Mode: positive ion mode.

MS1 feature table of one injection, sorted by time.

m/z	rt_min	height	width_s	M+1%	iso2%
579.331	4.04	1.2e5	3	-	-
948.586	4.04	1.2e5	2	175	-
713.180	4.04	1.1e5	2	-	-
563.149	4.04	1.1e5	1	-	-
712.917	4.04	1.1e5	2	-	-
713.433	4.04	9.8e4	2	-	-
703.680	4.04	9.6e4	2	-	-
708.912	4.04	9.5e4	2	-	-
578.130	4.04	9.4e4	2	-	-
570.329	4.04	9.4e4	3	53	-
579.134	4.04	9.1e4	2	46	-
950.237	4.04	9.0e4	2	115	-
574.729	4.04	7.1e4	2	-	-
576.129	4.04	6.3e4	2	-	-
579.932	4.04	6.0e4	1	-	-
581.535	4.04	5.3e4	1	-	-
710.166	4.04	5.3e4	2	56	-
575.731	4.04	5.2e4	2	-	-
566.928	4.04	3.6e4	2	-	-
467.625	4.04	3.0e4	1	-	-
722.699	4.04	1.2e5	2	111	-
571.953	4.04	1.2e5	2	-	-
585.776	4.04	1.2e5	2	-	-
568.348	4.04	1.1e5	2	-	-
587.761	4.04	9.3e4	2	-	-
579.749	4.04	8.1e4	2	-	-
575.933	4.04	8.0e4	2	-	-
719.668	4.04	7.8e4	2	64	-
712.448	4.04	6.9e4	2	-	-
719.916	4.04	6.8e4	2	-	-
583.534	4.04	6.7e4	2	-	-
582.532	4.04	6.4e4	2	-	-
476.629	4.04	4.4e4	5	-	-
723.670	4.04	4.2e4	1	-	-
590.337	4.04	4.2e4	1	-	-
584.534	4.04	4.2e4	1	-	-
721.421	4.04	3.8e4	1	-	-
658.742	4.04	3.8e4	4	-	-
715.416	4.04	3.7e4	1	-	-
721.168	4.04	3.6e4	2	96	-
703.909	4.04	3.2e4	2	-	-
575.355	4.05	1.2e5	2	-	-
739.953	4.05	1.2e5	2	-	-
965.247	4.05	1.1e5	2	93	-
577.150	4.05	9.7e4	3	-	-
724.187	4.05	9.6e4	2	-	-
586.935	4.05	9.4e4	2	-	-
725.423	4.05	8.8e4	3	46	-
964.261	4.05	8.6e4	2	-	-
587.937	4.05	8.3e4	2	-	-
584.736	4.05	7.7e4	2	-	-
730.922	4.05	7.3e4	2	-	-
572.149	4.05	6.0e4	3	-	-
598.548	4.05	5.3e4	1	-	-
730.424	4.05	4.4e4	1	-	-
725.169	4.05	4.0e4	1	-	-
580.756	4.05	1.2e5	2	-	-
735.194	4.05	1.1e5	2	-	-
601.344	4.05	1.1e5	3	61	-
585.960	4.05	1.0e5	3	-	-
979.591	4.05	1.0e5	2	119	-
733.705	4.05	9.6e4	2	137	-
734.930	4.05	9.2e4	2	-	-
596.743	4.05	9.2e4	2	-	-
592.336	4.05	7.3e4	3	-	-
730.194	4.05	6.5e4	2	-	-
730.673	4.05	6.4e4	2	82	-
648.898	4.05	5.5e4	4	-	-
597.544	4.05	5.0e4	1	-	-
482.634	4.05	3.8e4	2	-	-
596.565	4.06	1.2e5	2	-	-
746.449	4.06	1.2e5	2	-	-
597.346	4.06	1.2e5	2	-	-
604.548	4.06	1.0e5	2	-	-
594.765	4.06	1.0e5	2	-	-
744.708	4.06	9.6e4	1	106	-
601.144	4.06	7.4e4	2	-	-
741.678	4.06	7.3e4	1	68	-
600.145	4.06	6.8e4	2	-	-
741.929	4.06	6.6e4	1	-	-
752.441	4.06	6.6e4	1	115	-
593.744	4.06	6.3e4	2	-	-
496.973	4.06	6.2e4	3	-	-
491.303	4.06	5.9e4	6	87	-
593.537	4.06	5.8e4	2	-	-
500.637	4.06	5.7e4	1	-	-
506.311	4.06	5.6e4	6	-	-
593.338	4.06	5.4e4	3	-	-
580.957	4.06	5.4e4	1	-	-
755.440	4.06	4.9e4	3	-	-
747.187	4.06	4.9e4	1	-	-
652.728	4.06	3.4e4	3	-	-
503.307	4.06	1.2e5	10	-	-
762.947	4.06	1.2e5	2	59	-
589.363	4.06	1.2e5	2	-	-
994.269	4.06	1.0e5	2	141	-
511.646	4.06	1.0e5	2	-	-
589.562	4.06	8.8e4	2	-	-
747.437	4.06	8.8e4	3	-	-
599.372	4.06	8.4e4	3	-	-
605.547	4.06	7.8e4	2	-	-
751.193	4.06	7.5e4	2	-	-
755.717	4.06	7.3e4	2	-	-
609.950	4.06	6.6e4	2	-	-
506.143	4.06	5.2e4	2	-	-
507.147	4.06	5.1e4	1	-	-
772.972	4.07	1.2e5	2	-	-
757.207	4.07	1.1e5	2	-	-
603.573	4.07	9.8e4	3	-	-
752.688	4.07	9.1e4	2	53	-
614.355	4.07	9.1e4	2	-	-
611.154	4.07	8.6e4	2	-	-
612.353	4.07	8.4e4	2	-	-
602.549	4.07	8.1e4	2	-	-
615.354	4.07	7.3e4	3	-	-
762.194	4.07	6.3e4	1	-	-
606.351	4.07	6.2e4	1	-	-
514.650	4.07	6.1e4	1	-	-
615.155	4.07	5.8e4	1	-	-
510.810	4.07	5.2e4	2	-	-
616.156	4.07	4.8e4	1	-	-
758.460	4.07	1.3e5	8	-	-
618.958	4.07	1.1e5	1	-	-
756.945	4.07	9.6e4	2	-	-
617.758	4.07	8.8e4	2	-	-
623.160	4.07	8.6e4	2	-	-
619.956	4.07	7.6e4	2	-	-
611.351	4.07	7.4e4	2	-	-
505.977	4.07	7.4e4	6	-	-
670.908	4.07	6.5e4	5	-	-
510.647	4.07	6.5e4	2	-	-
522.654	4.07	6.0e4	2	-	-
618.755	4.07	5.9e4	1	-	-
702.766	4.07	5.2e4	4	-	-
764.196	4.07	4.9e4	1	-	-
515.310	4.07	4.8e4	2	-	-
758.190	4.07	4.5e4	1	-	-
522.299	4.07	4.5e4	1	-	-
711.769	4.07	4.0e4	2	-	-
682.078	4.07	3.3e4	3	109	-
773.452	4.08	1.2e5	2	-	-
621.185	4.08	1.1e5	2	-	-
632.363	4.08	1.0e5	2	-	-
899.544	4.08	9.8e4	3	-	-
630.964	4.08	9.2e4	2	-	-
700.929	4.08	8.8e4	3	-	-
769.450	4.08	7.7e4	3	-	-
639.592	4.08	7.7e4	1	-	-
627.561	4.08	7.3e4	1	-	-
518.153	4.08	7.3e4	2	-	-
766.722	4.08	7.3e4	1	139	-
626.561	4.08	7.1e4	2	-	-
627.361	4.08	6.7e4	2	-	-
774.953	4.08	6.6e4	2	-	-
513.484	4.08	6.4e4	2	-	-
522.477	4.08	6.3e4	1	-	-
620.155	4.08	5.6e4	1	-	-
774.700	4.08	5.6e4	1	-	-
513.649	4.08	5.5e4	2	-	-
482.303	4.08	4.5e4	5	-	-
406.249	4.08	4.4e4	14	-	-
731.781	4.08	4.2e4	4	96	-
628.185	4.08	1.2e5	2	-	-
516.316	4.08	1.2e5	9	55	-
520.653	4.08	1.2e5	4	76	-
619.382	4.08	1.2e5	2	-	-
638.002	4.08	1.1e5	1	-	-
526.326	4.08	1.0e5	4	-	-
784.962	4.08	9.7e4	2	-	-
778.234	4.08	9.6e4	2	-	-
777.979	4.08	9.5e4	2	-	-
636.367	4.08	8.6e4	3	56	-
529.988	4.08	8.3e4	1	-	-
525.323	4.08	7.9e4	3	-	-
520.822	4.08	7.9e4	2	56	-
778.953	4.08	7.6e4	2	85	-
530.156	4.08	6.8e4	1	-	-
527.321	4.08	6.8e4	3	-	-
631.961	4.08	6.3e4	1	-	-
285.515	4.08	5.2e4	11	-	-
467.624	4.08	3.5e4	2	-	-
795.969	4.09	1.1e5	2	-	-
640.971	4.09	1.0e5	2	-	-
789.966	4.09	1.0e5	2	84	-
532.657	4.09	9.5e4	2	-	-
790.224	4.09	9.4e4	2	-	-
528.161	4.09	9.4e4	2	-	-
648.573	4.09	8.9e4	2	-	-
791.466	4.09	8.6e4	2	-	-
532.826	4.09	8.0e4	2	-	-
639.769	4.09	7.9e4	2	-	-
525.155	4.09	7.5e4	1	-	-
789.239	4.09	6.9e4	2	-	-
533.830	4.09	6.3e4	2	-	-
641.572	4.09	6.0e4	1	-	-
546.841	4.09	5.7e4	9	-	-
796.228	4.09	5.6e4	1	-	-
300.193	4.09	5.6e4	6	-	-
644.173	4.09	4.6e4	1	-	-
511.986	4.09	3.7e4	3	-	-
